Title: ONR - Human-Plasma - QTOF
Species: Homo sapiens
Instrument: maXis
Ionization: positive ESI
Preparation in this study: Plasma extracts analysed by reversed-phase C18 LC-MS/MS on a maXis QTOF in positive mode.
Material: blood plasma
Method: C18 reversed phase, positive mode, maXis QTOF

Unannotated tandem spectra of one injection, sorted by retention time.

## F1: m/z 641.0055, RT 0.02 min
518.000 20
582.019 25
602.021 100
603.022 31

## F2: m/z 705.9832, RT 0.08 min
582.029 4
602.031 14
622.019 14
644.011 100
645.011 12
705.978 58

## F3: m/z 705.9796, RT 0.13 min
582.016 9
583.022 6
602.021 37
603.015 8
622.028 8
644.011 100
645.009 22
705.978 48

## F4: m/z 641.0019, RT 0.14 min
602.022 100

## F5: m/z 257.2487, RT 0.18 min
84.960 30
140.917 62
158.927 100
170.927 9
176.938 19
186.923 16
194.949 7
198.939 12
214.918 20
232.928 13

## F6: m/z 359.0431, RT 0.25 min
132.003 23
146.018 13
199.990 33
204.024 23
255.032 22
257.048 16
269.048 100
301.038 35
315.053 9
359.043 57

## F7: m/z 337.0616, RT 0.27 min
132.004 64
146.019 46
175.045 20
178.009 30
203.077 42
204.025 69
233.050 26
261.047 18
279.056 77
337.061 100

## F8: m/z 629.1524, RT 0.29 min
160.060 2
203.076 2
204.024 2
247.066 2
279.059 2
315.080 10
316.082 1
337.062 100
338.064 13
339.064 3

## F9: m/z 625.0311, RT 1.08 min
393.971 3
413.977 2
455.987 2
475.993 2
477.990 5
540.006 12
541.008 2
558.017 4
622.029 100
623.032 20

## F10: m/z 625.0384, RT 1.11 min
393.970 2
413.977 1
455.987 2
475.993 2
477.989 4
540.006 12
541.008 2
558.016 4
622.028 100
623.032 19

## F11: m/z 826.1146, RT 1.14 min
146.059 2
188.070 35
189.075 4
205.096 14
206.100 2
249.063 2
540.006 1
622.029 100
623.032 15
624.035 2

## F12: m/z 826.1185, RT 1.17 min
146.060 3
159.091 1
188.070 34
189.074 5
205.097 14
206.101 2
540.004 1
622.029 100
623.032 15
624.035 2

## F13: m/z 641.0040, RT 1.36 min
257.978 16
602.021 100
622.028 27

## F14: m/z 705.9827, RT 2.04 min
602.021 30
622.025 9
644.009 100
645.016 19
685.977 5
705.977 45

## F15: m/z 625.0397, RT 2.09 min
393.970 2
415.972 1
455.988 2
475.993 2
477.989 5
540.006 11
541.009 2
558.017 4
622.029 100
623.032 20

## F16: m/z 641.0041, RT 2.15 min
135.005 27
602.023 100

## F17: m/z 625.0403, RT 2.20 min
393.971 2
415.973 2
455.986 2
475.994 2
477.988 4
540.006 11
541.009 2
558.017 4
622.029 100
623.031 20

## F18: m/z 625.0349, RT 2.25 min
393.971 2
415.973 2
455.986 2
475.993 2
477.990 4
540.006 11
541.010 2
558.017 4
622.029 100
623.032 20

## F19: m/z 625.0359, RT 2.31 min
393.970 2
415.972 2
455.988 2
475.992 2
477.990 4
540.006 11
541.010 2
558.017 4
622.028 100
623.031 19

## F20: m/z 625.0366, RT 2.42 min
393.971 2
413.977 1
455.988 2
475.993 2
477.989 5
540.006 12
541.007 2
558.016 4
622.029 100
623.031 19

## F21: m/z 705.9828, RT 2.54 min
582.023 5
602.025 20
603.029 7
622.017 9
644.010 100
645.012 21
705.979 32

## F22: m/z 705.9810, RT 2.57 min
82.944 6
602.027 13
622.034 11
644.009 100
645.019 11
685.977 6
705.982 33

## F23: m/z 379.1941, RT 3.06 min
84.960 4
295.193 5
313.208 8
331.216 11
379.192 100

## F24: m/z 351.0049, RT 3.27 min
92.049 1
190.122 11
208.132 1
349.183 100

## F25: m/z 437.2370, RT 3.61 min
131.003 3
168.078 3
257.069 4
263.085 14
275.079 3
347.186 4
437.235 100

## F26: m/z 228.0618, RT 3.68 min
105.070 100
111.081 4
127.073 16
139.072 14

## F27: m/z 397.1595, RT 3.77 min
115.961 1
131.004 1
361.184 4
362.187 1
397.160 100

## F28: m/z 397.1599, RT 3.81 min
115.961 3
317.032 1
331.177 1
361.184 6
362.187 2
397.160 100

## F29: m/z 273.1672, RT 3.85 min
271.153 21
273.166 100

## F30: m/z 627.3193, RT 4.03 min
477.995 4
478.993 6
479.992 4
541.012 6
542.014 11
560.023 4
623.030 12
624.031 100
625.032 20
627.323 18
